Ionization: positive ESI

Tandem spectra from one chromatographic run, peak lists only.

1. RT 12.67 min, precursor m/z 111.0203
87.0042 3
88.0043 100
97.0096 57
106.0149 4

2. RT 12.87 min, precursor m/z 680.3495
327.0766 13
337.0228 7
383.1407 32
393.0852 3
439.2032 53
495.2656 100
525.1831 9
551.3281 54
581.2444 16
607.3913 53
637.3047 17
663.4535 26

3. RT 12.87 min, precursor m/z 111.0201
87.0038 2
88.0042 100
97.0096 62

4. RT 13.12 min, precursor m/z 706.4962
327.0779 12
383.1405 34
439.2033 56
495.2657 100
551.3279 56
607.3913 59
663.4535 37

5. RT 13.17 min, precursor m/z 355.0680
81.0702 6
83.0856 3
91.0573 100
95.0856 4
97.1012 2
114.0735 2
268.9776 23
285.0090 78
285.0404 3
303.0203 12
320.3026 11
355.0699 63

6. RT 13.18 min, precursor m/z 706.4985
299.2574 4
327.0774 13
383.1412 29
439.2034 51
495.2655 100
551.3284 46
607.3910 56
663.4534 36

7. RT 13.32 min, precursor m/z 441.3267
87.0441 3
95.0853 2
105.0332 2
109.1012 5
110.1044 2
111.0803 2
125.0958 3
139.0751 2
149.1322 3
150.1355 3
168.1460 2
195.1386 4
196.1413 5
197.1436 3
214.1306 2
244.1408 3
297.1845 3
298.1874 11
299.1910 12
327.1927 2
327.2582 2
328.1962 5
329.2005 6
353.2473 10
354.2511 39
355.2542 100
441.3272 69

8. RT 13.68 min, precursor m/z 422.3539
89.0597 90
122.9926 17
133.0858 32
195.1226 100
263.2893 19
319.9197 22

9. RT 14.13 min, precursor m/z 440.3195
87.0441 36
110.9944 1
195.8881 2
295.8210 2
366.2426 12
367.2500 6
405.0049 2
408.2910 3
423.3131 74
440.3157 100

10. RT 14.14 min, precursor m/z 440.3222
87.0441 56
110.9015 3
155.1881 2
366.2422 13
367.2494 4
408.2908 3
423.3134 80
440.3163 100

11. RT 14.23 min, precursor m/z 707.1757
82.0344 6
82.0392 5
84.9798 5
91.0575 24
98.0126 5
167.0558 6
218.1078 6
302.0560 8
358.0658 13
359.0632 7
361.0262 10
404.8104 6
574.3405 7
707.1719 100

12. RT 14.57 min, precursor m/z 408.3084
81.0186 100
94.0264 44
95.0340 4
108.0418 11
122.0578 4
136.0734 11
137.0811 2
150.0889 11
164.1044 17
178.1203 16
192.1357 11
206.1145 2
206.1517 16
221.1745 15
236.1618 4
248.1611 8
250.1776 83
256.7853 2
266.1714 23

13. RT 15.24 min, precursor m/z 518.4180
416.3497 12
458.3981 74
488.2592 5
518.4183 100

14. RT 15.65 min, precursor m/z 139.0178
88.9688 3
89.0304 3
90.9477 6
94.0648 3
97.0645 5
97.9913 100
111.0439 4
113.9636 39
116.0018 59
116.9721 9
121.0395 3
121.1006 4
128.9507 6
129.9521 4
131.9744 19
134.0124 6

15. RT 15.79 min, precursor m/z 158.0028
78.9972 9
97.0076 44
106.9919 42
112.1119 4
125.0025 100
148.0184 2
158.0030 2
